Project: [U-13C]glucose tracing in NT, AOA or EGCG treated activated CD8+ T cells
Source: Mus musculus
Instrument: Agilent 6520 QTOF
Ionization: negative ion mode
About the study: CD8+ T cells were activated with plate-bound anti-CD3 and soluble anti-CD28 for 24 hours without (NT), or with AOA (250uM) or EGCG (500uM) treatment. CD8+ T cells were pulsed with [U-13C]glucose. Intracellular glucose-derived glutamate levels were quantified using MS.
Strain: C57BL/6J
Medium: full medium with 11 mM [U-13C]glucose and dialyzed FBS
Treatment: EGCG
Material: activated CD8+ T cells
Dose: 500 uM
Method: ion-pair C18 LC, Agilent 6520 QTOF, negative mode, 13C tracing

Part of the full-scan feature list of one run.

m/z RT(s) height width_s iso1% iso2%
477.338 109 1.8e3 1 - -
791.017 109 1.8e3 1 - -
735.021 109 1.8e3 1 - -
747.018 109 1.7e3 1 - -
763.013 109 1.7e3 1 - -
767.021 109 1.7e3 1 - -
753.020 109 1.7e3 1 - -
809.026 109 1.6e3 1 - -
757.019 109 1.6e3 1 - -
775.020 109 1.5e3 1 - -
761.024 109 1.5e3 2 - -
155.001 109 1.4e3 1 - -
781.020 109 1.4e3 1 - -
765.027 109 1.3e3 1 - -
805.024 109 1.3e3 1 - -
813.020 109 1.2e3 1 - -
837.021 109 1.1e3 1 - -
817.023 109 1.1e3 1 - -
252.997 109 4.4e3 3 - -
143.033 109 3.7e3 1 - -
183.065 109 3.0e3 1 - -
663.017 109 2.7e3 2 - -
441.252 109 2.4e3 1 - -
209.087 109 1.8e3 1 - -
683.014 109 1.6e3 2 - -
173.042 109 1.5e3 2 - -
120.029 109 1.3e3 1 - -
134.963 109 3.2e3 1 - -
175.061 110 2.2e3 1 - -
85.030 110 3.3e3 1 - -
59.014 110 3.2e3 1 - -
285.126 110 3.9e3 3 - -
147.021 110 1.7e3 13 - -
399.118 111 1.2e3 2 - -
296.984 112 2.5e3 3 - -
119.036 112 1.2e3 2 - -
126.904 113 4.4e3 1 - -
216.983 113 3.4e3 2 - -
242.013 113 1.9e3 1 - -
447.133 113 1.9e3 3 - -
133.993 113 1.1e3 1 - -
838.943 113 2.3e3 1 22 -
202.997 113 2.1e3 1 - -
446.981 113 1.6e3 1 - -
265.074 113 1.4e3 2 - -
343.134 113 1.2e3 2 - -
154.999 113 1.2e3 1 - -
888.939 113 1.1e3 2 - -
71.014 113 4.3e3 1 - -
421.972 113 2.3e3 2 - -
788.946 113 2.2e3 2 - -
730.960 113 1.6e3 2 - -
399.976 113 1.3e3 1 - -
419.007 113 1.3e3 3 - -
371.974 113 2.1e3 2 - -
680.966 113 1.6e3 2 - -
207.011 114 4.2e3 1 - -
185.025 114 2.2e3 2 - -
193.089 114 1.4e3 2 - -
209.007 114 1.4e3 5 - -
457.235 114 1.2e3 5 - -
346.988 114 1.2e3 1 - -
239.058 114 3.4e3 2 - -
124.991 114 2.4e3 2 - -
199.007 114 1.3e3 2 - -
101.024 115 1.6e3 3 - -
161.045 115 2.3e3 14 - -
219.105 116 2.7e3 8 24 -
241.007 116 1.6e3 4 - -
114.993 116 1.8e3 7 - -
171.011 116 3.3e3 3 - -
103.038 116 2.0e3 7 - -
276.997 116 1.1e3 3 - -
254.079 117 1.8e3 5 - -
323.008 117 1.7e3 1 - -
119.035 117 2.9e3 8 - -
182.990 117 2.4e3 7 - -
332.097 117 1.9e3 5 - -
389.005 117 1.1e3 7 - -
361.004 117 1.1e3 3 - -
379.003 118 1.3e3 11 - -
359.006 118 1.2e3 2 - -
360.998 118 1.2e3 3 - -
223.010 118 1.2e3 3 - -
337.016 118 1.1e3 4 - -
339.003 119 1.5e3 8 - -
319.005 119 1.2e3 3 - -
330.999 119 1.3e3 5 - -
399.009 119 1.3e3 10 - -
397.010 119 1.1e3 4 - -
145.006 119 3.0e3 4 - -
241.007 119 2.0e3 8 - -
307.000 119 1.6e3 7 - -
264.999 119 1.3e3 6 - -
246.999 119 1.2e3 10 - -
209.004 119 1.8e3 6 - -
337.010 119 1.6e3 5 - -
301.005 119 1.4e3 5 - -
423.005 119 1.4e3 11 - -
144.042 119 1.3e3 2 - -
381.002 119 1.3e3 7 - -
405.010 119 1.3e3 11 - -
325.001 119 1.2e3 6 - -
321.007 119 1.2e3 10 - -
287.008 119 1.2e3 4 - -
417.009 119 1.2e3 10 - -
191.008 119 1.2e3 5 - -
431.009 119 1.2e3 6 - -
351.001 119 1.2e3 3 - -
335.002 119 1.2e3 8 - -
433.010 119 1.1e3 7 - -
387.011 119 1.1e3 7 - -
299.004 119 1.1e3 6 - -
276.994 120 1.7e3 2 - -
437.011 120 1.5e3 20 - -
218.994 120 1.4e3 9 - -
317.008 120 1.3e3 2 - -
357.003 120 1.2e3 11 - -
133.050 120 1.2e3 7 - -
395.001 120 1.2e3 10 - -
401.011 120 1.2e3 11 - -
296.988 120 2.5e3 9 - -
273.013 120 1.9e3 8 - -
268.999 120 1.4e3 2 - -
359.001 120 1.4e3 10 - -
375.004 120 1.2e3 11 - -
305.012 120 1.3e3 4 - -
289.006 120 1.1e3 2 - -
451.014 120 1.1e3 8 - -
355.010 120 1.8e3 9 - -
176.999 120 1.6e3 9 - -
225.002 120 1.3e3 2 - -
226.994 121 2.5e3 5 - -
308.999 121 1.6e3 6 - -
276.997 121 1.6e3 6 - -
419.013 121 1.4e3 12 - -
303.003 121 1.3e3 8 - -
413.012 121 1.3e3 2 - -
244.995 121 1.9e3 3 - -
255.014 121 1.1e3 3 - -
190.051 121 2.4e3 1 - -
285.001 121 1.8e3 3 - -
267.003 121 1.5e3 5 - -
278.994 121 1.3e3 3 - -
345.000 121 1.1e3 4 - -
130.992 121 1.1e3 4 - -
92.034 121 1.8e3 2 - -
333.008 122 1.3e3 13 - -
349.006 122 1.2e3 8 - -
118.014 122 3.9e3 1 - -
181.012 122 2.4e3 1 - -
116.007 122 2.3e3 1 - -
71.014 122 2.1e3 1 - -
217.010 122 1.3e3 2 - -
110.975 122 1.2e3 6 - -
159.028 123 1.2e3 2 - -
131.034 123 1.7e3 3 - -
252.996 124 1.3e3 2 - -
225.998 124 1.2e3 4 - -
311.167 124 1.4e3 2 - -
333.001 124 1.3e3 2 - -
152.999 125 1.4e3 2 - -
333.091 125 1.4e3 2 - -
226.984 126 3.6e3 4 - -
283.110 126 2.3e3 2 - -
245.985 126 1.5e3 15 - -
268.998 127 1.3e3 7 - -
351.005 127 1.2e3 3 - -
387.014 128 1.1e3 8 - -
405.008 128 1.3e3 3 - -
276.996 129 1.2e3 2 - -
319.004 129 1.2e3 6 - -
262.997 129 1.2e3 3 - -
285.002 130 1.2e3 7 - -
277.001 130 1.1e3 4 - -
375.004 130 1.3e3 4 - -
177.006 130 1.4e3 4 - -
473.009 130 1.2e3 2 - -
226.989 130 2.4e3 2 - -
313.001 130 1.1e3 2 - -
359.000 130 1.1e3 4 - -
175.016 131 1.2e3 4 - -
194.993 131 1.2e3 5 - -
379.002 131 1.2e3 7 - -
234.995 131 1.3e3 6 - -
395.004 131 1.1e3 5 - -
378.996 131 1.3e3 3 - -
381.001 131 1.2e3 9 - -
343.005 131 1.3e3 5 - -
117.021 131 1.3e3 3 - -
268.999 131 1.3e3 3 - -
345.001 132 1.2e3 3 - -
251.001 132 1.3e3 7 - -
301.001 132 1.3e3 3 - -
359.004 132 1.3e3 2 - -
331.001 133 1.2e3 3 - -
405.006 133 1.5e3 7 - -
319.002 133 1.5e3 1 - -
449.003 133 1.1e3 3 - -
325.003 133 1.5e3 4 - -
